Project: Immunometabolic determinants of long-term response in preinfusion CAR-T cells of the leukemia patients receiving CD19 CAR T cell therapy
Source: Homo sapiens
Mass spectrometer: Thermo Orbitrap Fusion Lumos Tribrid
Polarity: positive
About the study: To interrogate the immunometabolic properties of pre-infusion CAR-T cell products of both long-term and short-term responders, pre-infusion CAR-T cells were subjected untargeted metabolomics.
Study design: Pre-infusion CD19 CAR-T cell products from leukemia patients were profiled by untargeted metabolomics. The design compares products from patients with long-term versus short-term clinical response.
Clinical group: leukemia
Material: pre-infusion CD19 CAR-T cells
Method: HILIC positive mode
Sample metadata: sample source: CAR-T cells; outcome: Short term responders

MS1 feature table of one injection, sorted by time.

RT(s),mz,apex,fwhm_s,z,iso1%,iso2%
478,387.087,3.3e5,10,-,-,-
478,381.079,2.9e5,8,-,-,-
478,406.132,2.6e5,8,1,19,-
478,441.092,2.0e5,10,1,21,-
478,386.124,1.4e5,11,-,-,-
478,325.113,1.4e5,7,-,-,-
478,91.275,1.1e5,8,-,-,-
478,792.198,9.7e4,7,-,-,-
478,501.199,9.0e4,10,-,-,-
478,126.136,5.5e5,7,-,-,-
478,363.090,2.6e5,8,-,-,-
478,707.221,2.0e5,7,1,33,-
478,677.210,1.9e5,8,1,24,-
478,362.097,1.2e5,8,-,-,-
478,156.113,1.1e5,88,-,-,-
478,503.909,1.0e5,4,-,-,-
479,360.150,8.4e5,7,-,-,-
479,115.087,5.8e5,5,-,-,-
479,127.039,1.3e5,8,-,-,-
479,85.028,1.1e5,10,-,-,-
479,343.124,9.2e4,7,-,-,-
479,146.118,9.8e5,7,1,8,-
479,97.076,4.9e5,6,-,-,-
479,137.071,9.3e4,69,-,-,-
480,148.043,2.9e5,4,-,-,-
480,462.119,1.9e5,6,-,-,-
481,255.101,5.6e5,11,-,-,-
481,98.984,1.1e5,19,-,-,-
481,269.040,3.5e5,13,-,-,-
481,178.286,1.1e5,6,-,-,-
482,291.022,2.7e5,4,-,-,-
482,104.992,4.8e5,22,-,-,-
482,120.003,1.7e5,6,-,-,-
482,75.100,1.0e5,81,-,-,-
483,83.060,6.6e5,8,1,7,-
484,241.071,1.5e5,28,-,-,-
484,131.118,8.6e5,10,-,-,-
484,334.111,2.5e5,9,-,-,-
484,203.114,1.5e5,8,-,-,-
484,417.098,1.2e5,15,-,-,-
485,393.054,3.2e5,14,1,13,31
485,312.129,2.2e5,8,-,-,-
485,126.136,5.1e5,4,-,-,-
485,107.967,1.6e5,20,-,-,-
485,302.940,1.5e5,19,-,-,-
485,367.028,1.2e5,6,-,-,-
485,80.948,1.1e5,11,-,-,-
487,277.083,4.3e5,10,-,-,-
487,345.046,1.9e5,6,-,-,-
487,420.073,1.6e5,15,-,-,-
487,81.045,2.6e5,93,-,-,-
487,257.090,1.9e5,9,-,-,-
487,314.085,9.1e4,11,-,-,-
488,97.076,4.1e5,4,-,-,-
489,126.136,4.7e5,2,-,-,-
489,83.060,5.8e5,4,-,-,-
489,96.044,3.2e5,74,-,-,-
490,197.103,6.1e5,9,1,10,-
490,338.051,2.1e5,8,-,-,-
490,365.070,1.5e5,8,-,-,-
490,252.144,1.5e5,5,-,-,-
490,220.019,1.2e5,4,-,-,-
490,173.092,1.2e5,9,-,-,-
491,122.081,4.9e5,49,-,-,-
491,110.071,9.0e4,14,-,-,-
491,104.107,2.3e5,7,-,-,-
491,295.103,1.7e5,28,-,-,-
491,178.285,1.2e5,7,-,-,-
492,221.019,3.3e5,7,-,-,-
492,455.054,2.2e5,17,-,-,-
492,296.066,1.4e5,6,-,-,-
492,592.197,1.3e5,6,-,-,-
492,458.309,1.1e5,4,-,-,-
492,362.095,9.4e4,7,-,-,-
493,238.045,3.3e5,9,-,-,-
493,127.087,2.8e5,92,-,-,-
493,448.143,2.2e5,4,-,-,-
493,400.051,2.1e5,7,-,-,-
493,211.192,1.6e5,7,-,-,-
493,158.154,1.2e5,89,-,-,-
493,101.071,3.0e5,95,-,-,-
493,503.146,1.6e5,5,-,-,-
493,359.091,1.4e5,5,-,-,-
493,106.099,1.0e5,7,-,-,-
494,84.044,9.5e5,7,-,-,-
494,216.063,3.3e5,8,-,-,-
494,260.027,2.0e5,9,-,-,-
494,166.053,1.3e5,8,-,-,-
494,120.081,9.6e4,80,-,-,-
494,191.040,1.1e6,6,1,6,-
494,169.058,2.0e5,6,-,-,-
495,97.076,4.4e5,7,-,-,-
495,310.999,1.1e5,7,-,-,-
497,83.060,5.8e5,15,-,-,-
497,87.092,4.0e5,33,-,-,-
497,161.092,1.4e5,15,-,-,-
497,220.019,1.6e5,4,-,-,-
497,236.998,1.0e5,19,-,-,-
498,150.014,3.5e5,5,-,-,-
498,106.050,4.3e5,6,-,-,-
499,97.076,3.9e5,4,-,-,-
499,277.083,9.7e4,9,-,-,-
501,133.061,7.1e5,2,-,-,-
501,255.101,1.4e5,8,-,-,-
501,97.076,4.2e5,4,-,-,-
502,203.053,4.1e5,4,-,-,-
502,405.209,3.7e5,6,1,18,-
502,288.203,3.6e5,8,-,-,-
502,185.078,2.9e5,7,-,-,-
502,207.060,1.8e5,6,-,-,-
502,310.114,1.4e5,9,-,-,-
502,385.129,3.3e5,6,-,-,-
502,332.095,2.0e5,8,-,-,-
503,306.160,1.1e5,6,-,-,-
503,177.025,4.4e5,8,-,-,-
504,453.101,9.1e4,6,-,-,-
505,115.087,7.4e5,33,-,-,-
505,198.053,3.2e5,6,-,-,-
505,195.003,3.1e5,7,-,-,-
505,87.055,2.6e5,59,-,-,-
505,379.986,1.5e5,8,-,-,-
505,475.083,9.2e4,7,-,-,-
506,365.105,8.7e5,7,1,12,-
506,159.076,2.0e5,7,-,-,-
506,171.160,1.4e5,5,-,-,-
506,198.085,1.4e5,5,-,-,-
506,378.133,1.0e5,6,-,-,-
506,176.103,2.7e5,5,-,-,-
507,180.979,1.2e5,33,-,-,-
507,262.907,1.1e5,16,-,-,-
507,181.029,5.9e5,44,1,7,-
508,164.930,3.7e5,17,-,-,-
508,241.023,1.4e5,24,-,-,-
508,334.928,1.3e5,4,-,-,-
509,214.969,7.4e5,4,-,-,-
509,142.948,6.3e5,19,-,-,-
509,165.051,2.4e5,43,-,-,-
509,361.183,1.5e5,6,-,-,-
509,241.030,9.2e4,5,-,-,-
509,236.951,9.0e4,4,-,-,-
510,125.071,1.5e5,79,-,-,-
510,137.059,1.1e5,15,-,-,-
510,562.032,1.4e5,4,-,-,-
510,414.016,1.4e5,8,-,-,-
511,87.092,4.6e5,10,-,-,-
511,247.129,1.8e5,6,1,27,-
511,474.173,1.7e5,5,-,-,-
511,540.051,1.6e5,5,-,-,-
511,229.202,1.5e5,5,-,-,-
511,384.115,1.3e5,3,-,-,-
511,173.165,9.1e4,6,-,-,-
512,427.045,2.9e5,7,-,-,-
512,183.094,1.9e5,15,-,-,-
512,468.019,9.0e4,5,-,-,-
513,207.098,2.4e5,5,-,-,-
513,403.990,2.2e5,8,-,-,-
513,386.026,1.9e5,8,-,-,-
513,239.089,1.6e5,5,-,-,-
513,363.082,1.3e5,8,-,-,-
513,457.009,1.2e5,7,-,-,-
513,405.985,1.1e5,6,-,-,-
513,382.076,9.8e4,7,-,-,-
513,755.099,9.3e4,5,-,-,-
513,426.048,8.9e5,5,-,-,-
513,266.088,7.9e5,8,1,13,-
513,346.055,4.6e5,5,-,-,-
513,345.071,4.0e5,8,1,18,-
513,87.017,2.5e5,6,-,-,-
513,87.018,2.2e5,6,-,-,-
513,334.055,1.7e5,8,-,-,-
513,258.110,1.2e5,6,-,-,-
513,178.072,1.1e5,11,-,-,-
513,381.101,1.1e5,9,-,-,-
513,164.057,9.2e4,7,-,-,-
514,333.087,1.1e6,5,1,12,-
514,739.097,2.7e5,7,1,28,-
514,194.067,2.4e5,8,-,-,-
514,204.087,1.5e5,6,-,-,-
514,282.084,1.4e5,6,-,-,-
514,119.035,1.3e5,7,-,-,-
514,358.104,1.3e5,5,-,-,-
514,106.086,1.2e5,79,-,-,-
514,468.095,1.1e5,4,-,-,-
514,202.089,9.6e4,11,-,-,-
514,332.039,9.4e4,10,-,-,-
514,250.094,9.1e4,5,-,-,-
514,448.029,1.0e5,7,-,-,-
514,137.071,1.0e5,29,-,-,-
514,446.038,9.6e4,8,-,-,-
515,380.149,3.9e5,6,-,-,-
515,137.059,2.2e5,8,-,-,-
515,178.284,2.2e5,5,-,-,-
515,355.069,1.8e5,6,-,-,-
515,205.004,9.3e4,13,-,-,-
515,284.099,9.0e4,7,-,-,-
516,83.060,5.6e5,5,-,-,-
516,490.011,2.6e5,6,-,-,-
516,386.047,1.7e5,14,-,-,-
516,200.023,1.3e5,35,-,-,-
516,408.008,9.3e4,10,-,-,-
